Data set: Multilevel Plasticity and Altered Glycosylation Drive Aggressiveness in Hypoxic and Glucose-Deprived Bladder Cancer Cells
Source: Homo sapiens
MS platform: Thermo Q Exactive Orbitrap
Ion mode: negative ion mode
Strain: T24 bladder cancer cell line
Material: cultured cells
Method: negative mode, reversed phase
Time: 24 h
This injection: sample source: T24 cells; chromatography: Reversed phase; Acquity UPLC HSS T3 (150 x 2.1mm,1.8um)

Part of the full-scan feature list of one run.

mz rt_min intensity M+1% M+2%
177.0919 6.00 7.3e4 - -
112.9916 6.00 6.2e4 - -
216.8954 6.00 6.1e4 - -
174.9677 6.02 2.5e5 - -
187.8736 6.02 2.1e5 - -
214.8610 6.02 1.9e5 - -
199.1340 6.02 1.7e5 - -
257.1766 6.02 1.5e5 - -
249.8699 6.02 9.0e4 - -
187.9418 6.02 6.9e4 - -
197.8740 6.02 6.7e4 - -
326.9045 6.02 6.3e4 - -
162.8264 6.02 5.5e4 - -
174.9423 6.05 2.3e5 - -
189.8429 6.05 1.2e5 - -
146.9278 6.05 9.4e4 - -
263.8775 6.05 5.8e4 - -
140.9855 6.07 4.3e5 - -
255.1610 6.07 8.4e4 - -
337.8926 6.07 7.4e4 - -
360.8802 6.07 6.0e4 - -
356.9259 6.07 5.9e4 - -
148.9424 6.07 5.0e4 - -
237.8868 6.09 4.3e5 - -
187.8756 6.09 1.8e5 - -
161.8843 6.09 1.3e5 - -
253.1453 6.09 7.4e4 - -
324.8800 6.09 6.8e4 - -
194.9564 6.09 6.0e4 - -
259.8168 6.09 5.6e4 - -
223.1013 6.11 4.3e5 - -
239.1294 6.11 2.5e5 - -
174.9481 6.11 1.4e5 - -
424.8393 6.11 6.6e4 - -
464.8234 6.11 6.3e4 - -
392.8509 6.11 5.6e4 - -
136.8715 6.13 1.3e5 - -
227.2020 6.13 1.0e5 - -
326.8519 6.13 8.8e4 - -
190.9353 6.13 7.8e4 - -
156.9630 6.13 4.9e4 - -
485.3616 6.16 2.7e5 29 -
148.9667 6.16 2.2e5 - -
177.9661 6.16 9.7e4 - -
405.8654 6.16 9.5e4 - -
214.8909 6.16 8.8e4 - -
311.8591 6.16 7.8e4 - -
187.8521 6.18 1.1e5 - -
182.9052 6.18 5.2e4 - -
305.9277 6.20 2.3e5 - -
226.9706 6.20 1.2e5 - -
267.1611 6.20 9.5e4 - -
157.8626 6.20 6.6e4 - -
127.8806 6.20 6.4e4 - -
149.8867 6.22 8.7e4 - -
214.8718 6.22 6.8e4 - -
309.1719 6.24 1.9e5 - -
454.8225 6.24 9.5e4 - -
375.8170 6.24 7.6e4 - -
315.8346 6.24 5.6e4 - -
290.9350 6.27 9.6e4 - -
451.8618 6.27 6.0e4 - -
200.0120 6.29 5.7e5 - -
202.0091 6.29 1.8e5 - -
788.5494 6.29 5.9e4 - -
192.9588 6.31 3.6e5 - -
224.1659 6.31 1.7e5 - -
283.8760 6.31 6.6e4 - -
332.7956 6.31 6.0e4 - -
356.9256 6.31 6.0e4 - -
296.8312 6.31 5.9e4 - -
159.9788 6.33 3.4e5 - -
194.0821 6.33 1.1e5 - -
534.8063 6.33 6.6e4 - -
286.8025 6.33 5.4e4 - -
130.9651 6.33 4.9e4 - -
512.3010 6.35 1.7e5 - -
174.9674 6.35 7.2e4 - -
336.8809 6.38 2.1e5 - -
372.9025 6.38 1.9e5 - -
265.8518 6.38 1.1e5 - -
195.9391 6.38 8.1e4 - -
142.8679 6.38 8.0e4 - -
173.9572 6.38 6.5e4 - -
272.9600 6.38 6.5e4 - -
216.8537 6.38 6.2e4 - -
99.0078 6.38 5.8e4 - -
134.9138 6.38 5.8e4 - -
247.8729 6.40 2.4e5 - -
214.8909 6.40 9.5e4 - -
338.8950 6.40 8.3e4 - -
311.8767 6.40 7.7e4 - -
94.9797 6.40 7.1e4 - -
169.8872 6.40 6.8e4 - -
176.9060 6.40 6.4e4 - -
352.8517 6.40 6.3e4 - -
146.0241 6.40 5.8e4 - -
226.9133 6.40 5.8e4 - -
199.8943 6.40 5.7e4 - -
175.9684 6.42 5.5e5 15 -
172.9577 6.42 5.3e5 - -
135.9123 6.42 2.2e5 - -
176.9615 6.42 2.1e5 - -
253.2180 6.42 1.5e5 - -
322.9177 6.42 9.0e4 - -
186.8733 6.42 7.6e4 - -
75.0076 6.42 6.8e4 - -
159.0658 6.42 6.4e4 - -
225.9090 6.42 5.7e4 - -
167.9726 6.42 5.2e4 - -
323.8599 6.42 4.9e4 - -
187.8483 6.44 7.3e4 - -
187.1338 6.44 6.8e4 - -
163.8723 6.44 6.4e4 - -
187.9416 6.44 6.2e4 - -
263.8774 6.44 5.2e4 - -
195.8552 6.46 4.7e5 - -
431.1854 6.46 2.5e5 - -
169.0866 6.46 8.3e4 - -
178.9488 6.49 3.6e5 - -
211.1341 6.49 3.4e5 - -
235.1707 6.49 2.4e5 - -
201.1496 6.49 1.1e5 - -
257.9978 6.49 1.1e5 - -
316.8700 6.49 5.9e4 - -
256.8389 6.49 5.8e4 - -
242.9159 6.49 5.5e4 - -
195.1389 6.51 5.0e5 - -
183.9141 6.51 2.0e5 - -
174.9677 6.51 1.3e5 - -
174.9483 6.51 1.2e5 - -
449.8491 6.51 8.5e4 - -
185.0818 6.51 7.3e4 - -
176.9615 6.53 2.0e5 - -
447.1358 6.53 1.8e5 - -
219.1757 6.53 9.6e4 - -
182.8848 6.53 8.3e4 - -
344.9578 6.53 6.2e4 - -
193.8770 6.55 1.9e5 - -
227.1656 6.55 1.4e5 - -
369.8728 6.55 1.3e5 - -
113.0235 6.55 8.1e4 - -
241.2177 6.55 8.0e4 - -
191.8621 6.55 7.6e4 - -
311.8707 6.55 5.3e4 - -
512.3010 6.57 4.4e5 26 -
174.9425 6.57 1.3e5 - -
449.1752 6.60 2.5e5 - -
482.9957 6.60 1.4e5 - -
187.8465 6.60 1.3e5 - -
214.8613 6.60 9.5e4 - -
189.8431 6.60 8.9e4 - -
164.8739 6.60 7.1e4 - -
118.9261 6.60 5.6e4 - -
310.0161 6.62 5.2e5 - -
433.0129 6.62 4.8e5 - -
302.0576 6.62 4.8e5 - -
304.0724 6.62 3.8e5 - -
320.0448 6.62 3.7e5 - -
271.1047 6.62 3.6e5 - -
293.0259 6.62 3.4e5 - -
417.0411 6.62 3.4e5 - -
337.0351 6.62 3.3e5 - -
353.0372 6.62 2.8e5 - -
282.9970 6.62 2.7e5 - -
277.0533 6.62 2.5e5 - -
355.0698 6.62 2.2e5 - -
371.0423 6.62 1.9e5 - -
312.0131 6.62 1.9e5 - -
450.0033 6.62 1.8e5 - -
284.9941 6.62 1.7e5 - -
432.0159 6.62 1.5e5 - -
422.9841 6.62 1.4e5 - -
271.1924 6.62 1.3e5 - -
498.9682 6.62 1.3e5 - -
134.8744 6.62 1.2e5 - -
401.0632 6.62 1.1e5 - -
319.0478 6.62 1.0e5 - -
208.8721 6.62 7.9e4 - -
501.0006 6.62 6.5e4 - -
128.9961 6.62 6.0e4 - -
157.8627 6.62 6.0e4 - -
225.9092 6.62 5.6e4 - -
420.9900 6.64 1.3e5 - -
434.0303 6.64 1.1e5 - -
123.0080 6.64 6.6e4 - -
154.9000 6.64 5.9e4 - -
97.0109 6.66 1.7e5 - -
174.9484 6.66 1.2e5 - -
214.8980 6.66 9.7e4 - -
357.8270 6.66 6.5e4 - -
211.0489 6.66 5.5e4 - -
293.1769 6.68 2.8e5 - -
450.2643 6.68 1.3e5 - -
295.1560 6.68 1.3e5 - -
303.2340 6.68 1.1e5 - -
150.9150 6.68 6.9e4 - -
176.9060 6.68 5.9e4 - -
215.1654 6.71 1.3e5 - -
189.8708 6.71 7.5e4 - -
